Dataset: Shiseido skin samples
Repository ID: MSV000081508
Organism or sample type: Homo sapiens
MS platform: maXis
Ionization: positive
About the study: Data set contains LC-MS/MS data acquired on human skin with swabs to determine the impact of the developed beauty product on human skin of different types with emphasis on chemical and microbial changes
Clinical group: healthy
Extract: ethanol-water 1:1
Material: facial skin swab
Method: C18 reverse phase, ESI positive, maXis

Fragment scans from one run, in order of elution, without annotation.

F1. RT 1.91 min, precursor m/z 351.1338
strong (>30%): 263.0812 351.1387
medium (5-30%): 235.9574 246.0428 295.8326 307.1079 320.8891 339.4182 349.1374 349.1789

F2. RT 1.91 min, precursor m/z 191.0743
strong (>30%): 160.0586 191.0748
medium (5-30%): 87.0464 138.0431 143.9747 143.9980 147.0507 151.0306 162.0061 174.9814

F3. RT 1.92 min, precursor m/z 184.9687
strong (>30%): 133.9829 144.0013 162.0089 172.9720 184.9684
medium (5-30%): 154.0760 166.0618 166.0914 166.9890 175.9621

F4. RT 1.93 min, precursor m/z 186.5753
strong (>30%): 84.9663 85.0991 95.0854 111.0809 140.1090 143.9952 157.0541 166.0635 175.0665 184.0721

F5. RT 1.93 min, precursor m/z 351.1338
strong (>30%): 349.1842 351.1373
medium (5-30%): 90.9763 166.9320 193.0393 263.0981 285.8658 330.3652 331.9844 333.0321

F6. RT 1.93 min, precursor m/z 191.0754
strong (>30%): 160.0556 191.0776
medium (5-30%): 138.0448 143.9991 145.0496 162.0064 164.0118 166.9819 171.9646 174.9832

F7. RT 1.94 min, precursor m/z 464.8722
strong (>30%): 314.8576 329.0938 351.1274 373.1082 392.8289 419.8464 428.8456 432.4659 446.8635 464.8731

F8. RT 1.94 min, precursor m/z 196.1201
strong (>30%): 166.0636 174.9859 175.0656 196.1199
medium (5-30%): 89.0677 132.1002 148.0518 176.9828 178.1146 185.0455

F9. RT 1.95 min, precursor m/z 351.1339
strong (>30%): 307.1058 351.1371
medium (5-30%): 197.0094 215.0296 219.0531 255.0463 263.0771 333.0219 340.9886 349.1812

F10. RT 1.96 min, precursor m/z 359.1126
strong (>30%): 176.9346 183.0461 201.0564 219.0630 221.0401 264.8639 271.9278 289.1089 357.1772 357.2207

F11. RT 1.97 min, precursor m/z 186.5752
strong (>30%): 134.9777 157.0616 160.0262 166.0620 175.0668 185.0250
medium (5-30%): 84.9585 136.0329 170.0638 178.0685

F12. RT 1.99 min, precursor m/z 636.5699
strong (>30%): 176.0702
medium (5-30%): 213.0840 263.0824 351.1353 423.8393 532.2216 577.7762 600.5117 628.2607 629.7894

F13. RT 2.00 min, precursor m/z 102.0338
strong (>30%): 84.9599 88.0225
medium (5-30%): 84.9993 97.0303 100.0341

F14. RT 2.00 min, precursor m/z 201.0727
strong (>30%): 154.1219
medium (5-30%): 95.0868 154.1478 155.1224 176.9860 178.9751 182.1237 184.9683 192.9916 201.0691

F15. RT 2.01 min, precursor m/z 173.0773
strong (>30%): 173.0781
medium (5-30%): 115.9671 133.9797 140.9810 142.9816 143.9826 145.9519 150.0105 154.0741 156.9676

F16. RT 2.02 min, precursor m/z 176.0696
strong (>30%): 176.0701
medium (5-30%): 154.0564
weak (<5%): 123.0387 132.0440 141.0517 145.0187 145.0502 155.0589 163.0293 167.0198

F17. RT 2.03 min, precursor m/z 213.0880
strong (>30%): 213.0887
medium (5-30%): 113.0209 142.9857 160.0834 169.0604 191.0859 193.0402 193.9576 195.1204 201.0102

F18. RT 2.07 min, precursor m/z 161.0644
strong (>30%): 161.0644
medium (5-30%): 139.0516 148.0571
weak (<5%): 84.9607 100.9916 117.0393 119.0019 126.0452 143.9993 145.0163

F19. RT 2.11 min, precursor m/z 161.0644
strong (>30%): 161.0648
medium (5-30%): 126.0435 139.0516 148.0576
weak (<5%): 113.0367 117.0383 119.0006 135.0481 137.0117 145.0175

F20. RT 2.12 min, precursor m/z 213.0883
strong (>30%): 213.0883
medium (5-30%): 160.0563 182.0703 191.0707
weak (<5%): 119.0348 132.0415 166.9304 167.0681 193.9408 210.9850

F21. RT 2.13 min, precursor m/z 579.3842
strong (>30%): 280.1914 283.1754 297.2180 579.3854
medium (5-30%): 234.1851 235.1926 281.1943 298.2213 321.1205
weak (<5%): 284.1750

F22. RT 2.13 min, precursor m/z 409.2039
strong (>30%): 409.2050
medium (5-30%): 321.1210
weak (<5%): 228.1368 277.1067 277.1473 359.9591 365.1595 368.8858 372.8859 376.3539

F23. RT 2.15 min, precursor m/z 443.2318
strong (>30%): 395.1597 396.1649
medium (5-30%): 161.0650 289.0934 302.1494 307.1032 351.1353 352.1358 397.1611 440.2832

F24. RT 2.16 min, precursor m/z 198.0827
strong (>30%): 198.0831
medium (5-30%): 176.0699
weak (<5%): 119.0374 145.0109 145.0491 148.0566 154.0585 174.9808 177.0440 189.0455

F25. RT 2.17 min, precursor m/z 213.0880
strong (>30%): 213.0887
medium (5-30%): 160.0556 162.0565 167.0713 182.0693
weak (<5%): 118.9988 154.0568 175.0332 191.0786 201.9471

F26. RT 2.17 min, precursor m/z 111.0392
strong (>30%): 87.0033 90.0095 91.0274 97.0309

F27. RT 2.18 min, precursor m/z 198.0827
strong (>30%): 198.0834
medium (5-30%): 154.0565 176.0696
weak (<5%): 126.0444 132.0468 141.0496 153.0465 167.0652 174.9835 175.0276

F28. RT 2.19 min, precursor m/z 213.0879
strong (>30%): 160.0582 213.0898
medium (5-30%): 125.9823 133.0859 138.0411 142.9834 145.0509 167.0733 170.0173 182.9373

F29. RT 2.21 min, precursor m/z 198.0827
strong (>30%): 198.0829
medium (5-30%): 154.0564 176.0700
weak (<5%): 119.0000 145.0499 174.9787 175.0284 181.0376 189.0419 193.0380

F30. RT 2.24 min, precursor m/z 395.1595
strong (>30%): 395.1622
medium (5-30%): 284.8702 307.1017 351.1269 358.8582 393.1721
weak (<5%): 151.0988 205.0380 332.9095 352.1272

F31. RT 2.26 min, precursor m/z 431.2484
strong (>30%): 431.2492
medium (5-30%): 101.0630 133.0833 145.0846 163.0953 207.1195 219.1261 225.1331 395.1614 420.8419

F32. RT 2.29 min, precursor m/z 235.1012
strong (>30%): 182.0710 235.1011
medium (5-30%): 160.0547 167.0618 189.0755 204.0850
weak (<5%): 191.0570 198.9307 213.0874 216.9456

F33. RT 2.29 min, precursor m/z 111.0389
strong (>30%): 79.0211 88.0236 91.0239 100.0285
medium (5-30%): 82.0312 100.1044

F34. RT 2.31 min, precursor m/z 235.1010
strong (>30%): 182.0692 235.1021
medium (5-30%): 138.0442 160.0586 167.0634 184.0672 216.9425 219.0552
weak (<5%): 198.0398 228.1727

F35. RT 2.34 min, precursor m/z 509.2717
strong (>30%): 197.0653 197.0988 234.8994 342.3724 418.6948 451.4959 491.6960 498.4788 506.8237 507.5033

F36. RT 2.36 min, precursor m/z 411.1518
strong (>30%): 121.0676 247.0272 251.0820 255.8885 305.8474 329.9056 347.1202 365.1459 374.9027
medium (5-30%): 409.0514

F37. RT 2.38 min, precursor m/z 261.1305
strong (>30%): 261.1310
weak (<5%): 123.0213 138.0604 152.9521 197.1304 217.0606 242.9501 247.9192 250.9464 259.0833

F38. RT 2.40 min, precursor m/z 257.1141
strong (>30%): 257.1142
medium (5-30%): 160.0549 182.0690 204.0826 235.1020
weak (<5%): 167.0648 207.0515 213.0888 234.9490 239.1502

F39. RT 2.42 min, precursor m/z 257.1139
strong (>30%): 257.1150
medium (5-30%): 160.0565 167.0649 182.0699 189.0739 204.0807 226.0966
weak (<5%): 213.0874 235.1035 239.1470

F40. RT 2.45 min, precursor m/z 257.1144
strong (>30%): 257.1139
medium (5-30%): 143.0910 161.0160 182.0675 189.0794 204.0862 220.0885 230.0800 253.9534
weak (<5%): 239.1465

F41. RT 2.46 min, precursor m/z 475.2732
strong (>30%): 475.2739
medium (5-30%): 189.1119 205.0859 261.0771 269.1584 347.1879 406.1310 409.1681 410.1817 417.9225

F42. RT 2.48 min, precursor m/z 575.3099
strong (>30%): 205.0910
medium (5-30%): 183.0752 206.0955 233.0733 306.1797 390.1946 409.1744 419.8318 556.5388 572.2785

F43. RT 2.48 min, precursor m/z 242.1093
strong (>30%): 242.1088
medium (5-30%): 220.0959
weak (<5%): 154.0551 161.0644 167.0667 175.0302 198.0823 207.0550 219.0541 237.0628

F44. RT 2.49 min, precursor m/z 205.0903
strong (>30%): 205.0910
medium (5-30%): 161.0660 183.0771 189.0438
weak (<5%): 139.0536 145.0174 184.0906 186.9687 188.9732 199.1201

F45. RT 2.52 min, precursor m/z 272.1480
strong (>30%): 234.9510 254.1373 255.1402 272.1485
medium (5-30%): 175.0694 208.1281 216.9418 250.9451 252.9602 254.9617

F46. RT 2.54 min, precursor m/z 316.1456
strong (>30%): 316.1451
medium (5-30%): 182.0698 189.0755 204.0843 241.1031 257.1149 263.1126 293.6856 295.9110 307.9955

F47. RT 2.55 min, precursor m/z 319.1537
strong (>30%): 107.0575 175.0322 181.9587 224.9259 248.0774 264.9028 299.9100 308.9123 309.9086 317.1568

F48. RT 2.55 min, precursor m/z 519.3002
strong (>30%): 519.2987
medium (5-30%): 145.0899 189.1096 251.1434 252.1750 300.1121 307.1636 321.9270 507.4973 516.5073

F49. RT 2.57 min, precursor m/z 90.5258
strong (>30%): 88.0220

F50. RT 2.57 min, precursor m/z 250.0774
strong (>30%): 250.0767
medium (5-30%): 107.0501 115.0413 146.0306 182.9937 193.0614 202.0694 214.9211 223.0745 239.9339

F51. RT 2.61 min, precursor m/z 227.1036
strong (>30%): 227.1041
medium (5-30%): 183.0773 205.0895
weak (<5%): 161.0648 174.0705 189.0424 190.0468 206.0937 207.0544 225.0656

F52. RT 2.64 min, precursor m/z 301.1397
strong (>30%): 301.1425
medium (5-30%): 182.0686 204.0838 211.0925 226.0948 248.1072 248.8792 263.0784 270.9120 278.9333

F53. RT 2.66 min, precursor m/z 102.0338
strong (>30%): 84.9599 91.0291 97.0300 100.0330

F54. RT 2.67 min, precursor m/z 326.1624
strong (>30%): 225.8579 237.1593 246.1052 246.2113 250.8846 285.2772 304.1837 305.1240 324.0103 324.1537

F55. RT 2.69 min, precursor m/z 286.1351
strong (>30%): 156.0104 286.1378
medium (5-30%): 108.0467 189.0398 212.9341 235.0830 240.9833 250.0879 252.1236 264.1236

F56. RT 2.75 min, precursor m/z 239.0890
strong (>30%): 239.0907
medium (5-30%): 138.0422 151.0964 167.1474 182.9385 196.0856 199.1101 207.0598 209.9510 223.1160

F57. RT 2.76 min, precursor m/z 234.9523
strong (>30%): 198.9307 234.9535
medium (5-30%): 119.0021 191.0609 201.9873 207.0516 209.0719 219.0533 224.0653 227.0839

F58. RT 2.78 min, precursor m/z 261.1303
strong (>30%): 261.1295
weak (<5%): 86.0985 165.0044 166.0826 183.0260 184.0176 196.9138 215.0584 224.9256 257.0284

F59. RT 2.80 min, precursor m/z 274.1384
strong (>30%): 274.1399
medium (5-30%): 89.0596 175.0520 177.1125 193.0663 219.0857 220.0843 251.1136 263.1094 264.1349

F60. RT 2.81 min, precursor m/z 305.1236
strong (>30%): 282.1207
medium (5-30%): 145.0159 207.0516 233.0626 239.1415 251.0780 268.1402 277.0914 285.1442 303.1130

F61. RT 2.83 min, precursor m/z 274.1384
strong (>30%): 178.9969 193.0605 198.9306 232.9942 236.9456 241.9405 250.9363 252.9669 255.1040 270.9147

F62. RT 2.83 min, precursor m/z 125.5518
strong (>30%): 84.9561 89.9659 96.0332 105.0406 106.9686 113.0391 115.0057 120.9827
medium (5-30%): 102.0337

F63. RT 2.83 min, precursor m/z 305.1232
strong (>30%): 149.0217 251.0834 276.9159 277.0913 277.9263 281.9153 286.1482 288.1166 290.0922 303.1750

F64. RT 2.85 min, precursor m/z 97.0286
strong (>30%): 78.9982 97.0258

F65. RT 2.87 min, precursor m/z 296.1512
strong (>30%): 296.1511
medium (5-30%): 294.1456
weak (<5%): 89.0591 111.0441 133.0854 175.0519 193.0654 219.0809 263.1112 272.1310

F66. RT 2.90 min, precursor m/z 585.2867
strong (>30%): 583.2946 585.2871
medium (5-30%): 525.2912
weak (<5%): 217.1077 249.1100 448.8706 451.3176 469.3252 526.2870 582.9464

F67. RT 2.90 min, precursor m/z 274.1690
strong (>30%): 133.0893 221.9253 234.9559 236.9487 238.0981 242.9366 250.9365 254.1074 255.0503 264.9129

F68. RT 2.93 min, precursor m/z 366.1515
strong (>30%): 366.1509
medium (5-30%): 187.0116 276.1251 278.0264 278.9014 294.1292 310.8750 318.8870 321.0368 339.0185

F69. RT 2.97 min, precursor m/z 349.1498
strong (>30%): 326.1493
medium (5-30%): 189.0431 207.0550 233.0658 251.0779 260.9200 321.1256 327.1436 333.0339 347.1418

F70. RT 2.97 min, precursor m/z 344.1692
strong (>30%): 254.1385
medium (5-30%): 255.1425 326.1584 344.1708
weak (<5%): 95.0867 114.0550

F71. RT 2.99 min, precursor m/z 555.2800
strong (>30%): 555.2816
weak (<5%): 232.1205 284.0749 377.8847 476.9254 537.2643 538.2743 547.9521 551.7910 553.2714

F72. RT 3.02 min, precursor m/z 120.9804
strong (>30%): 84.9601 102.9713 120.9800
medium (5-30%): 88.0235 112.0103
weak (<5%): 102.0155

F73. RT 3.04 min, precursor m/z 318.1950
strong (>30%): 89.0598 133.0857 177.1125
medium (5-30%): 102.0703 111.0758 124.0787 167.0668 221.1351 283.1766 297.1015

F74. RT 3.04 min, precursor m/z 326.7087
strong (>30%): 89.0592 133.0844 177.1124 283.1681
medium (5-30%): 166.0908 173.0837 193.0531 246.8770 253.8636 270.9243

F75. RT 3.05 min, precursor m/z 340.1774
strong (>30%): 340.1767
medium (5-30%): 336.8747 338.1801
weak (<5%): 98.9851 256.8868 284.8810 307.1358 323.2021 327.0977 337.3887

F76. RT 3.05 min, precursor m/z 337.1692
strong (>30%): 337.1685
medium (5-30%): 89.0585 133.0860 189.0478 232.1275 239.1169 263.1243 290.8943 308.9050 315.6664

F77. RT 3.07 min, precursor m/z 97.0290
strong (>30%): 79.0005

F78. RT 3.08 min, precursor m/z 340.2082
strong (>30%): 89.0608 133.0863 177.1118
medium (5-30%): 102.0678 124.0815 155.0990 164.1036 221.1384 239.1474 327.2017

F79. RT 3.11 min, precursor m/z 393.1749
strong (>30%): 370.1739
medium (5-30%): 189.0422 207.0540 233.0695 251.0823 277.0974 359.1812 370.6741 371.1728 391.2593

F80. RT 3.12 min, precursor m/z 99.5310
strong (>30%): 97.0281
medium (5-30%): 88.0236 91.0260

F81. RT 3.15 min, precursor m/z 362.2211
strong (>30%): 89.0601 133.0858 177.1126
medium (5-30%): 102.0674 124.0810 155.1004 199.1252 221.1375 283.1754 327.1998

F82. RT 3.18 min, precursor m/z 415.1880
strong (>30%): 386.8938 392.1861 392.6894
medium (5-30%): 193.0686 233.0626 251.0795 277.0954 336.9110 378.8735 396.2221

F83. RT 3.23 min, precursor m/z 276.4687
strong (>30%): 138.0442 212.9160 216.9402 233.0715 234.9524 243.0892 251.0749 252.9631 266.9503 273.1374

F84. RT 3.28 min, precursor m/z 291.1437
strong (>30%): 291.1430
medium (5-30%): 157.0814 174.0794 189.0443 218.0954 233.0661 240.1128 251.0809 262.1282 277.0941

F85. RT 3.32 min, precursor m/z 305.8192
strong (>30%): 305.8193
medium (5-30%): 189.0419 207.0554 233.0713 251.0782 277.0983
weak (<5%): 174.0716 196.0855 218.1011 240.1118

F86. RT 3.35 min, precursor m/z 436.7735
strong (>30%): 89.0850 133.1225 177.1604 188.1530 221.1962
medium (5-30%): 87.0695 117.1198 189.0957 350.9925 419.3262

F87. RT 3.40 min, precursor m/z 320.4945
strong (>30%): 80.0736 89.0830 177.1613 223.9853 233.0004 244.9798 252.1471 263.2020 302.1409 306.9816

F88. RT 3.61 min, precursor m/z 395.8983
strong (>30%): 89.0600 133.0862 177.1112
medium (5-30%): 102.0666 134.0892 146.0942 175.0947 221.1391 265.1641 283.1735

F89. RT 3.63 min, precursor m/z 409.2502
strong (>30%): 89.0599 133.0858 177.1121
medium (5-30%): 102.0694 124.0810 155.0978 166.0908 199.1243 221.1359 283.1743

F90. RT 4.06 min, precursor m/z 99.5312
strong (>30%): 88.0227
medium (5-30%): 79.0165 91.0237 97.0278 97.9813

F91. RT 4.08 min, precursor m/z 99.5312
strong (>30%): 79.0195 88.0255 97.0290
medium (5-30%): 80.9959 88.0047 89.0395 90.0034

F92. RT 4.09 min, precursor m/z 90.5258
strong (>30%): 79.0191

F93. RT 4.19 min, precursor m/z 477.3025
strong (>30%): 477.3033
medium (5-30%): 133.0863
weak (<5%): 89.0568 102.0664 174.0549 177.1129 221.1335 277.0905 283.1780 475.2854

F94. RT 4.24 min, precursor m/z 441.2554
strong (>30%): 441.2550
medium (5-30%): 103.0762 117.0929 133.0833 173.1040 188.8412 277.0922 293.1555 439.2563
weak (<5%): 403.8290

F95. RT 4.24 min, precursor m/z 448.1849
strong (>30%): 448.1841
medium (5-30%): 103.0766 133.0853 147.0987 186.9844 303.0107 349.0072 367.0200 439.1754 439.6837

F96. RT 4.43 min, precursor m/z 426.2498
strong (>30%): 426.2502
medium (5-30%): 89.0602 103.0757 117.0907 133.0847 147.1025 177.1099 423.7437 424.2491
weak (<5%): 180.1093

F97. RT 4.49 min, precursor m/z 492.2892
strong (>30%): 492.2910
medium (5-30%): 103.0758 117.0900 147.1024 489.7883
weak (<5%): 89.0603 102.0667 133.0867 489.3094 490.3029

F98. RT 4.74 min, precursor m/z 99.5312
strong (>30%): 79.0196 88.0241 97.0284
medium (5-30%): 80.9980 87.0035 91.0267

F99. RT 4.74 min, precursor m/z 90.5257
strong (>30%): 88.0242
medium (5-30%): 79.0267

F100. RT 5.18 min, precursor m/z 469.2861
strong (>30%): 469.2878
medium (5-30%): 103.0751 117.0904 131.1075 133.0847 147.1011 180.1043 466.2774 466.7785 467.2838
